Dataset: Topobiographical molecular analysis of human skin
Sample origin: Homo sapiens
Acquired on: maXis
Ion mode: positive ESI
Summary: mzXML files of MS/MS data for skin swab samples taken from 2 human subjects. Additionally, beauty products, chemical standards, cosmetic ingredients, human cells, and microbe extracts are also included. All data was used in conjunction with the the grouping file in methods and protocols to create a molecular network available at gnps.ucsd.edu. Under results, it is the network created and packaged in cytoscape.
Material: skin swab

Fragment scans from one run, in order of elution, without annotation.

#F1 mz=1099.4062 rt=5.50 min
(117.069, 100), (144.089, 75), (183.115, 79), (195.117, 58), (207.118, 83), (387.196, 51), (417.232, 85), (679.306, 85), (739.328, 79), (799.347, 85), (800.359, 62), (801.349, 58), (859.350, 89), (860.377, 53), (919.386, 85), (920.392, 57), (1039.439, 55), (1040.442, 62)

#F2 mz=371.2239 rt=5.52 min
(98.101, 27), (107.087, 29), (125.094, 32), (127.110, 32), (171.100, 54), (172.099, 26), (181.119, 26), (189.111, 100), (216.082, 29), (227.128, 79), (231.169, 27), (255.164, 27), (259.171, 33), (261.121, 33), (314.173, 29), (316.227, 26), (351.256, 31), (369.286, 26)

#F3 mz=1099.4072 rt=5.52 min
(115.054, 73), (117.065, 100), (143.084, 69), (157.097, 48), (233.126, 55), (235.151, 48), (245.134, 48), (251.139, 70), (357.213, 56), (477.260, 52), (559.272, 64), (620.297, 59), (739.328, 48), (740.329, 66), (799.357, 50), (919.398, 52), (979.411, 55), (1095.511, 52)

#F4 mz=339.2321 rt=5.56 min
(139.102, 4), (140.115, 4), (143.105, 4), (161.135, 5), (163.072, 7), (184.104, 4), (231.214, 4), (253.015, 4), (265.107, 3), (291.179, 3), (299.162, 15), (303.323, 4), (307.196, 4), (317.175, 9), (329.667, 4), (336.186, 4), (337.102, 100), (337.232, 16)

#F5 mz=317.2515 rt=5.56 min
(95.082, 8), (105.033, 38), (123.116, 10), (139.107, 9), (141.123, 9), (149.058, 100), (150.059, 36), (151.065, 11), (161.134, 15), (173.113, 11), (189.108, 6), (189.165, 13), (245.225, 15), (253.251, 16), (263.235, 8), (281.244, 19), (282.246, 8), (299.252, 7)

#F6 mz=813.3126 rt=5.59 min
(127.073, 46), (129.066, 92), (131.898, 46), (137.088, 48), (157.094, 50), (185.136, 58), (207.117, 50), (222.129, 46), (251.177, 100), (322.027, 46), (365.138, 50), (432.237, 67), (474.302, 48), (513.240, 52), (573.272, 56), (633.287, 73), (700.084, 58), (811.362, 69)

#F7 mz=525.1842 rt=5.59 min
(109.061, 66), (131.084, 71), (149.100, 49), (159.122, 78), (164.074, 54), (179.072, 49), (241.116, 51), (285.060, 54), (305.087, 100), (313.141, 54), (337.099, 76), (370.698, 66), (454.160, 54), (469.318, 51), (473.347, 56), (475.389, 54), (489.353, 73), (522.340, 51)

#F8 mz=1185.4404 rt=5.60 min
(121.120, 46), (145.103, 44), (157.097, 43), (383.229, 56), (384.235, 79), (503.270, 74), (705.356, 44), (766.331, 46), (825.359, 44), (885.388, 70), (945.404, 100), (947.413, 48), (1005.429, 87), (1065.453, 61), (1066.460, 66), (1125.478, 59), (1126.477, 52), (1182.525, 62)

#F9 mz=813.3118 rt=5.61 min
(109.065, 40), (111.077, 54), (130.998, 35), (143.084, 37), (169.105, 37), (181.098, 100), (195.117, 52), (251.176, 45), (252.153, 38), (252.195, 48), (337.135, 37), (393.195, 45), (475.025, 37), (499.281, 48), (513.249, 43), (567.232, 37), (732.363, 94), (811.428, 48)

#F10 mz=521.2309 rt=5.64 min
(104.105, 21), (117.087, 30), (163.073, 100), (184.070, 58), (221.113, 21), (227.161, 33), (261.111, 18), (265.103, 25), (287.085, 24), (305.095, 25), (338.275, 19), (403.167, 33), (409.121, 21), (503.226, 33), (507.497, 19), (509.843, 19), (519.287, 27), (519.326, 20)

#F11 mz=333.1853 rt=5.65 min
(105.031, 23), (106.037, 7), (110.977, 4), (149.059, 100), (150.062, 20), (167.005, 4), (187.140, 4), (193.999, 4), (220.190, 4), (249.049, 4), (249.087, 4), (252.048, 4), (255.164, 4), (279.228, 5), (299.157, 4), (313.187, 4), (314.670, 5), (315.171, 4)

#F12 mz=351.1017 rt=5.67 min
(91.055, 67), (111.080, 52), (121.102, 57), (139.149, 50), (145.100, 62), (151.092, 90), (158.974, 57), (172.128, 60), (182.832, 48), (183.128, 60), (191.132, 55), (221.156, 60), (279.156, 55), (304.133, 50), (312.041, 100), (312.100, 52), (349.206, 52), (349.252, 52)

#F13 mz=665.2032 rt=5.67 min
(109.098, 8), (163.075, 9), (228.132, 9), (269.159, 16), (309.181, 8), (321.130, 10), (337.103, 41), (338.104, 12), (351.117, 100), (352.120, 34), (353.078, 12), (365.129, 14), (366.128, 11), (438.278, 9), (657.184, 8), (663.288, 9), (663.329, 11), (663.376, 9)

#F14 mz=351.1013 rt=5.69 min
(91.055, 92), (93.066, 80), (137.130, 100), (144.863, 80), (159.117, 96), (165.083, 80), (200.065, 76), (209.151, 92), (215.099, 96), (251.153, 76), (276.191, 80), (310.156, 64), (313.183, 52), (314.240, 80), (317.242, 100), (319.659, 80), (328.201, 76), (330.267, 64)

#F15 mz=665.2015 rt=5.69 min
(105.068, 9), (203.174, 8), (205.165, 9), (220.140, 8), (243.052, 8), (257.092, 9), (265.127, 9), (272.221, 10), (279.179, 8), (337.102, 100), (338.105, 36), (339.114, 11), (349.160, 12), (351.117, 90), (352.126, 29), (572.238, 9), (592.272, 8), (663.333, 11)

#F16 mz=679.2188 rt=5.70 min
(101.059, 5), (109.063, 5), (109.102, 5), (127.073, 6), (134.099, 6), (184.085, 5), (241.029, 5), (337.101, 61), (338.105, 9), (351.118, 57), (351.973, 5), (352.123, 25), (365.134, 100), (366.137, 21), (367.134, 9), (387.195, 6), (540.271, 5), (565.363, 6)

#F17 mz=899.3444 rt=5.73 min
(133.102, 66), (148.117, 58), (169.101, 66), (195.114, 64), (221.131, 58), (223.153, 76), (277.192, 94), (316.183, 89), (337.214, 68), (357.138, 60), (539.260, 100), (599.279, 81), (624.281, 60), (625.294, 69), (629.373, 64), (719.320, 61), (819.391, 61), (895.421, 61)

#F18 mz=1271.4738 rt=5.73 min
(171.115, 51), (229.091, 32), (529.291, 53), (709.355, 46), (761.245, 32), (971.426, 62), (1031.439, 80), (1032.454, 32), (1091.459, 40), (1092.468, 47), (1151.490, 100), (1153.512, 40), (1211.516, 78), (1212.510, 79), (1213.481, 47), (1266.544, 43), (1266.598, 39), (1268.580, 60)

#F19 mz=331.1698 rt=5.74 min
(105.031, 29), (106.041, 6), (109.029, 4), (109.102, 4), (127.104, 4), (149.057, 100), (149.130, 4), (150.062, 12), (165.035, 4), (183.137, 5), (215.023, 4), (219.209, 4), (261.144, 4), (293.211, 4), (309.671, 4), (310.056, 6), (310.200, 5), (313.168, 7)

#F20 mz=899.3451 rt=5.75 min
(105.068, 100), (143.082, 79), (156.087, 62), (179.088, 67), (181.096, 64), (182.105, 71), (183.112, 64), (207.112, 79), (209.132, 76), (253.072, 57), (277.193, 74), (284.188, 64), (337.219, 79), (365.161, 60), (401.193, 62), (539.253, 67), (652.313, 83), (895.439, 76)

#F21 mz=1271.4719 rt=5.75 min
(117.069, 34), (143.084, 40), (199.122, 35), (219.119, 41), (235.146, 38), (589.309, 39), (911.408, 40), (1031.453, 55), (1032.452, 49), (1033.458, 37), (1091.465, 100), (1092.454, 48), (1151.480, 69), (1152.484, 84), (1152.526, 38), (1211.510, 82), (1212.525, 79), (1213.510, 40)

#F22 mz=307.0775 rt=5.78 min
(105.033, 5), (123.044, 6), (125.095, 7), (136.082, 5), (153.089, 14), (159.087, 5), (163.074, 66), (164.077, 9), (165.090, 21), (171.100, 14), (179.104, 6), (189.106, 7), (263.197, 25), (264.195, 7), (273.177, 11), (291.193, 100), (292.193, 6), (305.237, 5)

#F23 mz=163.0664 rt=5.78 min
(96.086, 6), (105.032, 100), (105.066, 6), (106.034, 11), (119.048, 7), (123.966, 6), (129.044, 9), (143.996, 6), (144.995, 6), (145.928, 6)

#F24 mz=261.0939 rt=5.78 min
(144.003, 75), (147.073, 89), (160.117, 100), (165.086, 64), (169.085, 75), (185.014, 82), (207.160, 75), (209.151, 82), (216.062, 96), (259.094, 61), (259.162, 75)

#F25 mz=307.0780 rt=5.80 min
(95.085, 9), (103.054, 11), (105.031, 19), (105.068, 8), (153.090, 9), (163.073, 100), (163.115, 9), (164.076, 12), (165.085, 9), (166.095, 8), (171.099, 16), (177.064, 9), (177.091, 9), (179.103, 15), (233.156, 8), (263.196, 13), (291.193, 66), (305.158, 9)

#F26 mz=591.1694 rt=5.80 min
(105.038, 7), (125.099, 5), (131.084, 6), (132.109, 6), (163.075, 13), (165.122, 6), (181.076, 5), (236.144, 6), (245.137, 5), (301.142, 6), (307.092, 100), (308.095, 20), (327.153, 6), (333.212, 6), (504.314, 5), (560.566, 6), (573.624, 5), (589.366, 9)

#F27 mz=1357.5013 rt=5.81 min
(117.065, 44), (156.087, 31), (219.121, 31), (431.281, 31), (495.287, 44), (762.447, 31), (1057.440, 44), (1117.502, 31), (1177.515, 100), (1178.513, 51), (1237.522, 64), (1237.606, 40), (1238.516, 85), (1297.540, 82), (1298.564, 80), (1299.557, 36), (1354.621, 46), (1355.556, 35)

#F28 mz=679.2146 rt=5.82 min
(119.085, 5), (137.132, 3), (171.112, 4), (177.096, 3), (189.131, 4), (211.056, 4), (231.169, 4), (269.150, 3), (337.102, 43), (338.108, 10), (365.133, 100), (366.136, 27), (367.136, 4), (397.692, 3), (458.229, 4), (469.720, 4), (677.408, 4), (677.432, 4)

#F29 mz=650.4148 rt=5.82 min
(213.112, 3), (218.160, 4), (242.145, 4), (259.077, 4), (307.147, 3), (320.153, 3), (337.103, 100), (338.105, 23), (339.105, 7), (358.151, 3), (365.133, 8), (397.097, 4), (469.693, 4), (499.241, 4), (501.697, 4), (512.171, 4), (578.271, 3), (630.055, 4)

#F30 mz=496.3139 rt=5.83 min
(104.103, 70), (151.108, 37), (178.977, 42), (184.071, 56), (184.128, 41), (196.020, 36), (256.968, 37), (261.107, 100), (275.161, 39), (277.012, 45), (298.130, 41), (365.191, 41), (365.239, 37), (366.111, 37), (379.190, 42), (446.537, 39), (470.745, 39), (478.328, 36)

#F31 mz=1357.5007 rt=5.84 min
(157.097, 41), (179.080, 39), (245.134, 38), (365.134, 43), (615.336, 66), (997.435, 38), (1117.483, 53), (1118.495, 36), (1177.505, 82), (1178.509, 39), (1237.523, 100), (1238.517, 80), (1239.529, 59), (1297.547, 77), (1298.554, 72), (1299.556, 46), (1352.583, 38), (1353.600, 61)

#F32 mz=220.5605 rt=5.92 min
(105.032, 100), (106.035, 8), (118.981, 8), (132.976, 11), (135.075, 7), (160.986, 35), (166.994, 8), (179.110, 7), (182.032, 8), (191.051, 14), (197.009, 22), (200.056, 21), (209.063, 93), (210.068, 10), (211.062, 8), (212.984, 8), (215.021, 34), (218.065, 25)

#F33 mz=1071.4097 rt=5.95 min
(185.136, 49), (231.069, 71), (235.109, 49), (235.142, 89), (329.213, 65), (330.224, 49), (355.159, 64), (357.143, 56), (387.297, 51), (389.236, 62), (450.276, 65), (591.291, 58), (630.320, 55), (651.297, 51), (771.341, 51), (991.465, 51), (1066.506, 55), (1067.500, 100)

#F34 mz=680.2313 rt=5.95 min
(95.050, 4), (108.081, 4), (168.091, 4), (173.134, 5), (180.098, 5), (243.096, 4), (291.168, 5), (330.184, 5), (333.165, 4), (337.102, 100), (338.106, 17), (339.106, 6), (355.152, 4), (365.133, 64), (366.134, 25), (407.200, 4), (549.237, 5), (677.310, 4)

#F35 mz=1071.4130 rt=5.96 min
(198.130, 50), (235.033, 52), (261.150, 68), (283.158, 50), (348.238, 62), (449.264, 71), (450.264, 71), (496.438, 50), (531.270, 59), (651.323, 84), (771.354, 79), (891.403, 62), (951.493, 68), (990.446, 77), (991.460, 50), (1067.523, 100), (1067.694, 61), (1068.503, 68)

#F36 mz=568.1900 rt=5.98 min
(105.031, 31), (106.037, 4), (112.088, 4), (149.058, 100), (150.060, 6), (193.084, 56), (194.088, 11), (195.088, 4), (199.126, 3), (210.116, 4), (341.100, 48), (342.101, 13), (365.149, 4), (386.136, 4), (429.256, 3), (470.073, 4), (551.192, 6), (565.301, 4)

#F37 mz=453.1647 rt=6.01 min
(91.047, 50), (93.071, 52), (105.031, 56), (121.066, 60), (133.083, 79), (149.062, 54), (171.118, 50), (177.110, 58), (188.103, 71), (199.116, 50), (218.983, 56), (252.162, 60), (255.145, 58), (270.145, 54), (387.744, 54), (389.215, 94), (389.716, 54), (423.155, 100)

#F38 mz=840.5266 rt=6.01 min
(109.029, 23), (119.087, 32), (121.061, 27), (123.082, 23), (184.120, 24), (225.157, 25), (233.192, 100), (234.197, 24), (241.153, 24), (349.025, 26), (371.989, 24), (548.813, 24), (574.357, 25), (760.702, 24), (781.943, 24), (811.834, 24), (823.534, 31), (838.809, 26)

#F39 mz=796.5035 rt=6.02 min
(118.072, 69), (150.066, 75), (191.099, 64), (198.141, 78), (200.125, 81), (233.191, 64), (338.094, 64), (343.145, 67), (369.136, 67), (527.259, 64), (548.897, 69), (587.222, 64), (621.788, 69), (637.156, 61), (656.226, 75), (693.288, 67), (759.436, 64), (779.515, 100)

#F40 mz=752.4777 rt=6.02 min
(147.078, 49), (153.096, 53), (164.076, 49), (177.122, 55), (187.105, 55), (201.124, 57), (233.191, 49), (263.165, 55), (275.983, 49), (293.174, 68), (334.163, 60), (365.131, 100), (469.125, 53), (493.744, 49), (514.252, 49), (583.201, 53), (596.814, 53), (735.506, 74)

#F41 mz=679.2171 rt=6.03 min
(105.031, 5), (111.078, 3), (163.074, 4), (203.140, 3), (335.153, 3), (335.212, 4), (337.101, 71), (338.106, 17), (341.203, 3), (355.215, 3), (365.133, 100), (366.137, 23), (367.141, 10), (389.296, 3), (461.282, 3), (480.222, 3), (646.398, 3), (661.380, 3)

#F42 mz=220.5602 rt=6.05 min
(105.032, 97), (105.071, 8), (160.988, 22), (163.074, 18), (164.958, 8), (177.035, 8), (178.999, 16), (191.055, 8), (197.008, 29), (200.056, 22), (203.099, 9), (209.019, 8), (209.062, 100), (209.163, 8), (210.065, 15), (211.021, 9), (215.022, 10), (218.069, 49)

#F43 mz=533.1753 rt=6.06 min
(105.032, 16), (163.074, 13), (362.126, 100), (363.129, 12), (364.123, 4), (381.100, 9), (382.103, 2), (399.110, 10), (400.113, 3), (503.136, 15), (504.141, 5), (521.147, 4)

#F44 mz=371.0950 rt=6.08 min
(105.032, 73), (106.037, 16), (161.011, 5), (163.073, 100), (164.078, 15), (178.998, 6), (215.000, 6), (233.232, 7), (274.012, 6), (293.025, 5), (309.090, 12), (311.055, 7), (311.090, 8), (315.048, 9), (319.066, 5), (353.264, 13), (368.143, 11), (369.117, 11)

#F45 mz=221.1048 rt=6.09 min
(105.031, 100), (106.035, 12), (108.973, 7), (117.000, 16), (150.978, 9), (157.808, 6), (160.989, 21), (161.998, 7), (162.998, 6), (163.070, 23), (179.000, 41), (194.969, 7), (197.008, 23), (197.043, 6), (199.094, 6), (215.020, 13), (218.022, 6), (218.066, 6)

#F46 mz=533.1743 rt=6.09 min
(105.032, 8), (163.073, 12), (362.126, 100), (363.129, 14), (381.098, 5), (399.108, 6), (503.134, 13), (504.138, 3)

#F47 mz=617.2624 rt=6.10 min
(105.068, 58), (111.075, 75), (160.991, 58), (163.071, 100), (174.085, 60), (177.112, 58), (208.109, 58), (221.127, 55), (233.147, 55), (275.036, 73), (362.125, 70), (402.207, 58), (427.095, 58), (449.719, 63), (464.134, 63), (475.277, 73), (503.279, 68), (614.372, 60)

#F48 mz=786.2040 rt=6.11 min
(105.032, 16), (107.046, 6), (134.962, 6), (163.072, 19), (164.081, 6), (180.005, 6), (215.021, 23), (265.204, 6), (340.077, 10), (442.097, 6), (443.078, 11), (444.095, 100), (445.095, 18), (446.098, 10), (447.084, 8), (462.106, 75), (463.108, 26), (585.643, 7)

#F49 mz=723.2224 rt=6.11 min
(163.117, 2), (362.124, 2), (381.108, 100), (382.110, 27), (383.108, 11)

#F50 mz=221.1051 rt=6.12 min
(81.991, 5), (90.037, 5), (105.032, 100), (105.066, 5), (106.035, 16), (117.002, 13), (118.992, 5), (122.104, 5), (148.984, 6), (156.043, 5), (160.990, 7), (163.073, 38), (179.002, 22), (197.011, 22), (199.007, 6), (209.033, 6), (209.061, 10), (215.024, 19)

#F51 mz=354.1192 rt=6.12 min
(105.032, 100), (106.035, 28), (121.048, 15), (140.068, 17), (163.075, 72), (169.998, 19), (227.193, 15), (251.200, 16), (279.100, 28), (281.107, 17), (290.894, 22), (293.119, 43), (296.286, 15), (303.065, 22), (322.145, 15), (331.062, 17), (337.273, 11)

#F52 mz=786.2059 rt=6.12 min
(105.031, 23), (133.095, 9), (163.073, 20), (178.997, 12), (197.009, 19), (215.020, 17), (228.132, 7), (255.015, 7), (261.044, 7), (323.066, 8), (340.064, 16), (343.154, 10), (359.435, 11), (444.093, 94), (445.100, 22), (446.099, 13), (462.106, 100), (463.105, 31)

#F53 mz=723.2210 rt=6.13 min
(135.080, 2), (162.123, 2), (185.138, 3), (220.173, 2), (235.140, 3), (321.250, 2), (356.347, 2), (361.171, 3), (365.131, 6), (381.107, 100), (382.111, 29), (383.107, 12), (400.221, 2), (489.366, 2), (548.275, 2), (549.273, 2), (553.273, 3), (719.443, 2)

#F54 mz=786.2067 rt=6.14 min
(105.031, 39), (129.071, 10), (160.989, 15), (163.073, 18), (164.080, 11), (179.002, 15), (197.010, 15), (215.024, 16), (253.016, 15), (340.066, 32), (341.069, 13), (444.094, 87), (445.090, 11), (451.323, 10), (462.106, 100), (463.113, 46), (464.109, 14), (608.278, 12)

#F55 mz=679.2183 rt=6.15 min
(163.075, 2), (319.191, 2), (337.103, 39), (338.107, 8), (365.134, 100), (366.136, 25), (367.136, 3)

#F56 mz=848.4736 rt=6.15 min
(103.052, 52), (105.069, 98), (121.068, 57), (147.080, 95), (149.094, 81), (230.106, 60), (234.101, 57), (243.121, 69), (247.114, 57), (251.143, 55), (265.052, 64), (315.167, 91), (319.190, 88), (321.132, 55), (365.134, 100), (611.268, 60), (831.483, 74), (832.501, 55)

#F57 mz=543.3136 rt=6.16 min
(105.068, 100), (106.072, 13), (133.082, 15), (225.123, 18), (251.145, 10), (268.188, 9), (345.206, 10), (395.210, 9), (429.260, 10), (482.793, 26), (485.277, 18), (501.266, 11), (525.371, 17), (534.825, 32), (535.329, 22), (535.656, 12), (535.826, 14), (537.813, 14)

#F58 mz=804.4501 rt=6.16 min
(103.052, 33), (105.069, 58), (121.061, 38), (147.080, 39), (164.025, 38), (177.108, 46), (245.140, 33), (265.166, 74), (291.135, 35), (298.062, 41), (299.017, 33), (315.174, 33), (327.174, 35), (420.335, 35), (460.266, 35), (515.921, 38), (787.460, 100), (788.463, 65)

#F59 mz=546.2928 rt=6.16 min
(105.068, 79), (106.070, 27), (209.125, 16), (227.130, 20), (287.290, 16), (337.100, 15), (338.102, 23), (365.134, 18), (391.181, 16), (484.803, 19), (485.272, 22), (517.693, 15), (534.825, 22), (535.338, 24), (537.809, 20), (543.335, 100), (543.840, 83), (544.343, 61)

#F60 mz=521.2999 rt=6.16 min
(105.068, 100), (106.070, 10), (121.063, 8), (225.130, 9), (226.128, 7), (373.211, 9), (408.746, 7), (461.290, 6), (463.757, 9), (498.489, 6), (503.316, 7), (506.336, 7), (507.359, 8), (512.816, 31), (513.313, 24), (513.813, 8), (515.290, 17), (519.329, 9)

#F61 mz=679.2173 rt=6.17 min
(163.068, 2), (245.196, 2), (337.103, 49), (338.105, 16), (339.107, 3), (363.146, 2), (365.134, 100), (366.138, 25), (367.141, 4), (368.130, 2), (432.227, 2), (475.303, 2), (504.292, 3), (548.324, 2), (603.355, 2), (661.355, 2), (676.457, 2), (677.367, 3)

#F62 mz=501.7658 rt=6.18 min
(103.052, 14), (105.069, 100), (106.072, 17), (144.075, 11), (149.060, 12), (175.112, 11), (225.128, 11), (227.122, 10), (258.161, 10), (297.245, 12), (394.278, 11), (438.774, 11), (490.803, 26), (491.304, 26), (491.850, 12), (493.784, 17), (499.313, 81), (499.811, 60)

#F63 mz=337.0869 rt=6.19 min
(101.949, 51), (143.105, 78), (151.103, 73), (164.086, 57), (195.100, 57), (219.062, 51), (221.150, 59), (230.894, 51), (231.208, 54), (240.228, 62), (277.011, 73), (293.201, 78), (301.252, 54), (303.194, 54), (319.168, 70), (319.195, 100), (329.180, 59), (335.217, 65)

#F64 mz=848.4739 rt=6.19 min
(97.098, 14), (103.054, 16), (105.068, 100), (119.085, 21), (147.080, 32), (165.086, 14), (169.103, 16), (177.109, 21), (199.089, 19), (225.126, 54), (226.129, 26), (251.134, 14), (252.149, 14), (324.938, 14), (402.209, 14), (479.242, 22), (523.263, 17), (831.490, 27)

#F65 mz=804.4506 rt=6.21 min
(105.068, 80), (121.064, 33), (133.084, 36), (147.078, 58), (177.112, 25), (221.137, 21), (225.126, 53), (251.146, 25), (283.174, 18), (331.168, 22), (353.212, 20), (373.212, 27), (489.292, 21), (683.400, 45), (684.405, 17), (787.464, 100), (788.467, 79), (789.463, 29)

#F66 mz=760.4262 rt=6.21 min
(105.068, 51), (133.085, 38), (175.093, 24), (177.110, 38), (221.134, 24), (225.125, 72), (297.238, 18), (337.095, 35), (363.267, 19), (369.172, 17), (373.219, 20), (417.235, 21), (524.760, 17), (639.378, 63), (732.089, 17), (743.434, 100), (744.439, 42), (745.444, 18)

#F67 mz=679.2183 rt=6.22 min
(105.033, 3), (221.109, 3), (223.142, 2), (337.102, 49), (337.774, 3), (338.104, 15), (339.109, 3), (365.132, 100), (366.136, 22), (367.145, 6), (675.459, 2), (677.365, 9), (677.433, 2)

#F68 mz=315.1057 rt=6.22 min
(92.964, 7), (105.032, 17), (106.032, 7), (107.037, 7), (111.113, 6), (137.093, 6), (149.058, 100), (150.060, 10), (151.061, 5), (154.161, 6), (179.094, 5), (195.000, 6), (277.011, 8), (298.089, 5), (298.192, 5), (313.046, 5), (313.166, 12)

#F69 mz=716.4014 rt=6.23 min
(105.069, 75), (121.068, 16), (122.067, 12), (133.084, 24), (221.135, 13), (225.125, 28), (337.095, 25), (365.134, 19), (373.218, 27), (375.210, 15), (417.252, 13), (461.213, 13), (588.914, 12), (595.339, 31), (596.353, 14), (699.409, 100), (700.411, 48), (701.495, 12)

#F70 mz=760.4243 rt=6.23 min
(103.054, 27), (105.067, 100), (117.068, 19), (119.085, 22), (177.108, 31), (222.140, 22), (313.176, 18), (324.665, 19), (365.133, 57), (417.247, 25), (501.264, 19), (639.370, 19), (642.371, 18), (743.436, 63), (744.431, 50), (745.408, 18), (745.520, 19), (758.302, 22)

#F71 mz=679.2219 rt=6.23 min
(89.057, 2), (137.128, 2), (141.050, 2), (142.053, 2), (243.117, 3), (337.102, 46), (338.106, 11), (365.028, 2), (365.133, 100), (366.138, 24), (367.140, 3), (413.163, 2), (442.174, 2), (482.228, 2), (493.227, 2), (593.293, 3), (676.510, 4), (677.361, 19)

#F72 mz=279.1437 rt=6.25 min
(93.071, 6), (109.096, 11), (119.082, 7), (121.026, 13), (122.030, 7), (137.096, 6), (149.022, 100), (149.132, 5), (150.024, 15), (167.029, 11), (183.131, 5), (190.172, 6), (193.155, 6), (199.094, 5), (201.037, 5), (245.224, 7), (259.252, 6), (263.234, 8)

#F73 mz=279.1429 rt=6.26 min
(106.073, 4), (119.083, 3), (121.026, 18), (122.028, 6), (133.103, 3), (149.022, 100), (150.024, 15), (161.130, 3), (183.134, 3), (241.246, 4), (241.901, 3), (245.219, 5), (253.069, 3), (263.229, 4), (273.154, 4), (276.155, 4), (277.177, 3), (277.213, 4)

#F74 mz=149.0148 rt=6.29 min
(105.031, 42), (105.950, 12), (121.026, 100), (122.033, 14), (127.939, 17), (130.012, 14)
